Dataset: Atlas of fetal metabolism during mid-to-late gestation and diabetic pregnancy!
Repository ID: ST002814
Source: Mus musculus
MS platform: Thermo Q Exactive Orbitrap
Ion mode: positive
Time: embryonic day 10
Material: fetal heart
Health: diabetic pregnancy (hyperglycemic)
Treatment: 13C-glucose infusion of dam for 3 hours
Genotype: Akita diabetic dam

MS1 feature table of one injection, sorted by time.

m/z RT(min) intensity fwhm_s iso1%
243.054 5.09 7.7e4 22 -
134.100 5.09 6.6e4 38 -
150.107 5.09 5.1e4 35 -
98.097 5.09 4.1e4 32 -
473.179 5.09 3.9e4 19 -
150.046 5.09 3.6e4 19 -
150.071 5.09 3.2e4 16 -
307.044 5.09 3.0e4 22 -
228.036 5.09 2.8e4 13 -
375.203 5.09 2.8e4 13 -
392.149 5.09 2.7e4 38 -
765.229 5.09 2.3e4 19 -
150.049 5.09 2.3e4 19 -
172.061 5.09 2.3e4 25 -
336.193 5.09 1.8e4 19 -
116.108 5.14 2.4e5 29 -
141.030 5.14 1.4e5 32 -
409.188 5.14 1.0e5 16 -
152.048 5.14 7.6e4 700 -
248.113 5.14 4.8e4 38 -
227.064 5.14 4.5e4 23 -
133.072 5.14 4.4e4 22 -
211.069 5.14 3.4e4 26 -
170.043 5.14 2.4e4 13 -
297.166 5.14 2.3e4 22 -
217.155 5.14 2.3e4 32 -
224.186 5.14 2.2e4 63 -
163.108 5.14 1.9e4 29 -
491.218 5.19 1.4e5 44 24
119.017 5.19 1.0e5 22 -
251.124 5.19 1.0e5 32 -
146.061 5.19 9.9e4 29 -
144.081 5.19 7.3e4 25 -
162.113 5.19 5.2e4 47 -
106.051 5.19 4.4e4 28 -
159.092 5.19 4.0e4 25 -
135.115 5.19 3.4e4 19 -
495.189 5.19 2.9e4 22 -
308.161 5.19 2.6e4 13 -
170.061 5.19 2.4e4 23 -
187.072 5.19 2.2e4 60 -
191.111 5.19 2.2e4 54 -
272.126 5.19 2.1e4 16 -
218.176 5.19 2.1e4 29 -
416.186 5.25 1.6e5 28 19
199.064 5.25 1.1e5 32 -
473.208 5.25 1.1e5 38 28
375.126 5.25 9.9e4 16 -
136.043 5.25 7.6e4 25 -
357.169 5.25 4.6e4 22 -
430.166 5.25 4.2e4 16 -
111.056 5.25 4.2e4 272 -
339.060 5.25 3.7e4 29 -
234.098 5.25 1.9e4 32 -
220.110 5.25 1.3e4 13 -
315.159 5.30 2.0e5 85 13
114.056 5.30 1.7e5 29 -
132.066 5.30 1.6e5 32 -
266.124 5.30 7.4e4 44 -
134.159 5.30 3.8e4 41 -
195.123 5.30 2.8e4 38 -
113.047 5.30 2.4e4 22 -
371.148 5.30 1.5e4 16 -
194.049 5.36 2.1e5 32 -
205.083 5.36 1.6e5 29 -
201.088 5.36 1.6e5 32 13
301.012 5.36 8.5e4 35 -
327.009 5.36 7.7e4 44 -
329.138 5.36 7.7e4 22 -
245.017 5.36 7.3e4 47 -
130.160 5.36 6.8e4 32 -
336.088 5.36 5.2e4 16 -
838.206 5.36 4.5e4 31 -
538.097 5.36 4.4e4 28 -
238.129 5.36 3.1e4 88 -
188.038 5.36 3.0e4 19 -
217.069 5.36 2.9e4 22 -
335.146 5.36 2.8e4 22 -
140.048 5.36 2.5e4 22 -
325.161 5.36 2.3e4 35 -
461.036 5.36 2.1e4 28 -
297.291 5.36 2.0e4 50 -
249.031 5.36 1.8e4 25 -
198.113 5.36 1.5e4 44 -
157.061 5.41 2.9e5 28 -
244.093 5.41 2.6e5 32 14
279.030 5.41 2.6e5 25 -
261.145 5.41 2.4e5 28 11
371.159 5.41 2.0e5 28 14
239.009 5.41 1.9e5 28 -
390.134 5.41 1.8e5 28 17
166.087 5.41 1.6e5 12 -
409.084 5.41 1.3e5 22 16
160.061 5.41 1.2e5 28 -
444.139 5.41 1.1e5 19 -
119.071 5.41 1.0e5 31 -
322.053 5.41 9.1e4 22 -
501.058 5.41 9.0e4 25 -
339.096 5.41 8.4e4 16 -
184.072 5.41 8.1e4 32 -
232.095 5.41 7.7e4 16 -
258.120 5.41 6.7e4 28 -
412.141 5.41 6.4e4 22 -
146.981 5.41 6.0e4 247 -
246.111 5.41 5.8e4 19 -
212.112 5.41 5.7e4 28 -
426.121 5.41 5.5e4 13 -
313.176 5.41 5.0e4 278 -
487.061 5.41 4.7e4 16 -
448.103 5.41 4.7e4 22 -
165.032 5.41 4.6e4 22 -
469.051 5.41 4.6e4 16 -
287.016 5.41 4.6e4 28 -
382.094 5.41 4.5e4 19 -
116.144 5.41 4.4e4 25 -
101.060 5.41 4.3e4 31 -
228.071 5.41 4.3e4 25 -
185.056 5.41 4.2e4 25 -
320.111 5.41 4.1e4 19 -
244.075 5.41 4.0e4 25 -
217.083 5.41 3.9e4 28 -
408.089 5.41 3.8e4 25 -
430.070 5.41 3.8e4 19 -
512.101 5.41 3.8e4 28 -
310.150 5.41 3.7e4 35 -
308.092 5.41 3.7e4 38 -
212.110 5.41 3.6e4 38 -
212.118 5.41 3.5e4 60 -
159.077 5.41 3.5e4 57 -
243.102 5.41 3.4e4 19 -
461.190 5.41 3.4e4 19 -
139.032 5.41 3.3e4 19 -
121.040 5.41 3.2e4 28 -
246.134 5.41 3.2e4 54 -
186.077 5.41 3.1e4 35 -
180.087 5.41 2.9e4 44 -
154.045 5.41 2.8e4 107 -
420.198 5.41 2.8e4 76 -
275.103 5.41 2.6e4 22 -
238.108 5.41 2.6e4 47 -
173.137 5.41 2.5e4 28 -
605.031 5.41 2.4e4 19 -
139.094 5.41 2.3e4 16 -
193.119 5.41 2.2e4 12 -
264.049 5.41 2.1e4 15 -
455.181 5.41 1.9e4 12 -
630.115 5.41 1.9e4 12 -
264.108 5.41 1.9e4 19 -
215.103 5.41 1.6e4 41 -
72.082 5.46 2.7e5 9 -
348.143 5.46 2.6e5 22 12
231.098 5.46 2.4e5 28 14
295.130 5.46 1.5e5 28 -
645.109 5.46 1.5e5 25 24
431.066 5.46 1.4e5 25 -
212.128 5.46 1.3e5 44 -
185.165 5.46 1.0e5 28 -
201.082 5.46 9.8e4 19 -
212.015 5.46 9.5e4 47 -
201.063 5.46 9.2e4 28 -
200.976 5.46 8.6e4 28 -
623.124 5.46 7.8e4 22 -
374.139 5.46 7.1e4 19 -
527.054 5.46 6.4e4 28 -
439.055 5.46 6.1e4 25 -
509.044 5.46 6.0e4 28 -
167.046 5.46 4.7e4 47 -
201.013 5.46 4.0e4 19 -
450.097 5.46 3.8e4 31 -
656.151 5.46 3.6e4 31 -
653.094 5.46 3.5e4 19 -
634.169 5.46 3.3e4 22 -
164.067 5.46 3.2e4 199 -
201.041 5.46 3.2e4 28 -
642.155 5.46 3.1e4 19 -
418.165 5.46 3.1e4 25 -
139.068 5.46 3.0e4 16 -
227.140 5.46 2.6e4 38 -
483.047 5.46 2.5e4 12 -
667.089 5.46 2.4e4 22 -
206.067 5.46 2.3e4 202 -
160.967 5.46 2.2e4 19 -
182.049 5.46 2.2e4 25 -
322.127 5.46 2.2e4 19 -
201.025 5.46 2.1e4 25 -
139.007 5.46 2.0e4 22 -
287.136 5.46 1.9e4 22 -
230.114 5.46 1.9e4 22 -
343.154 5.51 3.0e5 16 15
282.120 5.51 1.9e5 25 14
616.178 5.51 1.8e5 111 46
526.163 5.51 1.2e5 19 -
212.106 5.51 1.1e5 35 -
816.224 5.51 1.0e5 25 53
631.113 5.51 7.5e4 22 30
200.979 5.51 6.1e4 19 -
166.164 5.51 5.2e4 25 -
82.990 5.51 4.9e4 25 -
318.192 5.51 4.0e4 19 -
406.183 5.51 3.3e4 38 -
167.105 5.51 3.2e4 19 -
420.127 5.51 2.6e4 22 -
447.040 5.51 2.2e4 12 -
661.079 5.51 2.1e4 15 -
213.113 5.51 2.1e4 19 -
227.114 5.51 2.0e4 38 -
196.081 5.51 1.9e4 41 -
396.109 5.56 2.7e5 19 -
118.121 5.56 2.0e5 13 -
204.087 5.56 1.6e5 41 -
212.061 5.56 1.5e5 28 -
445.062 5.56 1.1e5 31 -
212.178 5.56 1.1e5 44 -
518.178 5.56 1.0e5 16 -
529.220 5.56 8.6e4 19 -
118.105 5.56 8.5e4 22 -
178.108 5.56 8.0e4 25 -
118.081 5.56 7.4e4 35 -
339.177 5.56 5.3e4 19 -
421.110 5.56 4.4e4 16 -
198.124 5.56 4.1e4 38 -
604.141 5.56 4.0e4 13 -
129.103 5.56 3.9e4 31 -
312.166 5.56 3.8e4 12 -
639.092 5.56 3.0e4 22 -
186.124 5.56 2.4e4 63 -
196.097 5.56 2.1e4 25 -
326.118 5.56 1.9e4 12 -
401.249 5.56 1.6e4 69 -
224.113 5.61 2.8e5 31 9
118.053 5.61 2.4e5 22 -
222.098 5.61 2.2e5 34 -
175.072 5.61 1.9e5 19 -
422.106 5.61 1.6e5 22 19
118.103 5.61 1.5e5 12 -
352.172 5.61 1.4e5 16 -
356.219 5.61 1.3e5 22 16
212.085 5.61 1.3e5 41 -
212.087 5.61 1.2e5 31 -
147.077 5.61 1.0e5 31 -
282.084 5.61 9.8e4 25 -
341.175 5.61 7.7e4 22 -
195.097 5.61 7.4e4 22 -
292.151 5.61 5.4e4 19 -
212.054 5.61 5.4e4 79 -
500.083 5.61 5.3e4 19 -
212.079 5.61 3.6e4 31 -
500.298 5.61 3.6e4 19 -
238.075 5.61 3.3e4 16 -
158.045 5.61 3.1e4 22 -
84.082 5.61 3.1e4 25 -
120.093 5.61 3.1e4 19 -
260.113 5.61 2.9e4 25 -
432.070 5.61 2.8e4 22 -
248.096 5.61 2.0e4 16 -
320.171 5.61 2.0e4 19 -
348.202 5.61 1.7e4 19 -
286.115 5.61 1.7e4 25 -
260.991 5.61 1.3e4 19 -
118.101 5.67 2.4e5 16 -
278.124 5.67 1.6e5 22 20
210.044 5.67 1.4e5 25 -
118.083 5.67 1.3e5 22 -
358.107 5.67 1.1e5 28 -
206.139 5.67 9.5e4 28 -
733.256 5.67 9.1e4 28 46
235.093 5.67 7.6e4 25 -
272.090 5.67 6.9e4 12 -
216.124 5.67 4.6e4 31 -
269.136 5.67 4.5e4 16 -
306.192 5.67 4.3e4 16 -
327.123 5.67 3.8e4 12 -
187.072 5.67 2.9e4 16 -
164.074 5.67 2.8e4 12 -
190.099 5.67 2.2e4 22 -
422.184 5.67 1.9e4 16 -
103.051 5.67 1.8e4 19 -
188.092 5.72 1.7e5 28 -
155.011 5.72 1.0e5 22 -
172.037 5.72 5.1e4 28 -
100.040 5.72 3.9e4 22 -
404.986 5.72 3.6e4 44 -
189.113 5.72 3.0e4 66 -
171.102 5.72 2.6e4 13 -
192.124 5.72 2.5e4 19 -
616.074 5.72 2.3e4 16 -
252.120 5.72 2.0e4 19 -
270.074 5.77 7.4e4 19 -
394.094 5.77 5.1e4 16 -
589.222 5.77 5.0e4 25 -
341.138 5.77 4.5e4 13 -
245.150 5.77 2.4e4 19 -
226.129 5.77 1.9e4 13 -
267.120 5.82 1.2e5 16 -
350.156 5.82 6.8e4 22 -
203.140 5.82 6.6e4 25 -
337.161 5.82 5.5e4 22 -
420.090 5.82 4.4e4 12 -
257.075 5.82 3.4e4 31 -
160.097 5.88 3.2e5 28 8
354.203 5.88 1.3e5 22 -
416.089 5.88 7.1e4 22 -
380.129 5.88 7.0e4 28 -
309.148 5.88 6.2e4 28 -
113.108 5.88 5.0e4 28 -
212.176 5.88 5.0e4 99 -
498.282 5.88 5.0e4 25 -
482.156 5.88 2.6e4 16 -
452.323 5.88 2.5e4 25 -
731.242 5.93 1.8e5 22 49
286.177 5.93 9.4e4 28 -
786.164 5.93 5.0e4 19 -
157.098 5.93 4.8e4 31 -
376.118 5.93 4.8e4 25 -
245.125 5.93 3.6e4 19 -
325.107 5.93 3.6e4 16 -
611.204 5.93 2.4e4 16 -
190.050 5.93 2.2e4 28 -
473.171 5.93 2.2e4 16 -
189.124 5.98 3.0e5 25 10
116.061 5.98 2.0e5 16 -
216.087 5.98 6.2e4 32 -
253.116 5.98 5.3e4 19 -
219.134 5.98 4.7e4 25 -
212.116 5.98 3.6e4 57 -
171.090 5.98 3.3e4 22 -
232.119 5.98 2.3e4 66 -
325.144 5.98 1.7e4 31 -
173.093 6.03 2.3e5 29 -
122.094 6.03 2.1e5 22 -
192.160 6.03 1.1e5 32 -
160.035 6.03 9.5e4 25 -
212.012 6.03 9.3e4 126 -
154.027 6.03 7.4e4 19 -
284.099 6.03 7.2e4 35 -
165.114 6.03 3.1e4 19 -
150.113 6.03 2.4e4 28 -
136.076 6.09 2.3e5 29 -
122.075 6.09 2.1e5 29 -
146.082 6.09 1.9e5 29 -
248.125 6.09 1.1e5 22 -
343.235 6.09 9.3e4 25 -
297.145 6.09 5.2e4 16 -
211.106 6.09 4.1e4 22 -
104.099 6.09 4.1e4 32 -
119.050 6.09 3.9e4 26 -
344.135 6.09 3.2e4 45 -
250.052 6.14 1.8e5 48 -
272.127 6.14 9.9e4 19 -
462.230 6.14 8.6e4 19 -
326.015 6.14 6.6e4 26 -
288.204 6.14 6.3e4 22 -
182.191 6.14 5.8e4 38 -
112.088 6.14 5.7e4 313 -
229.155 6.14 5.1e4 29 -
209.069 6.14 4.7e4 29 -
123.044 6.14 4.7e4 23 -
91.287 6.14 4.6e4 29 -
123.070 6.14 3.8e4 26 -
220.038 6.14 3.7e4 19 -
104.059 6.14 3.3e4 19 -
222.041 6.14 3.2e4 13 -
306.082 6.14 2.4e4 16 -
73.053 6.14 2.2e4 23 -
200.059 6.19 2.6e5 29 -
165.055 6.19 2.4e5 26 -
115.051 6.19 2.1e5 32 -
226.046 6.19 1.1e5 19 -
380.201 6.19 1.0e5 16 -
204.064 6.19 1.0e5 26 -
411.147 6.19 1.0e5 23 -
116.051 6.19 9.3e4 22 -
162.095 6.19 8.1e4 26 -
289.097 6.19 6.9e4 19 -
166.071 6.19 6.1e4 16 -
148.078 6.19 5.7e4 32 -
155.044 6.19 4.5e4 39 -
379.205 6.19 3.5e4 13 -
144.064 6.25 3.3e5 26 -
122.088 6.25 3.1e5 29 -
122.073 6.25 2.4e5 19 -
143.082 6.25 1.7e5 29 -
161.093 6.25 1.0e5 26 -
279.102 6.25 6.7e4 29 -
255.156 6.25 6.5e4 20 -
244.130 6.25 4.3e4 32 -
219.098 6.25 4.2e4 23 -
737.251 6.25 4.0e4 26 -
347.095 6.25 3.6e4 23 -
281.103 6.25 3.4e4 13 -
272.080 6.25 3.4e4 26 -
504.293 6.25 3.3e4 26 -
122.045 6.30 3.3e5 39 11
122.091 6.30 2.1e5 23 -
254.124 6.30 1.6e5 29 -
198.090 6.30 1.0e5 26 -
353.156 6.30 5.7e4 13 -
360.214 6.30 5.5e4 36 -
292.187 6.30 4.9e4 29 -
104.060 6.30 4.8e4 26 -
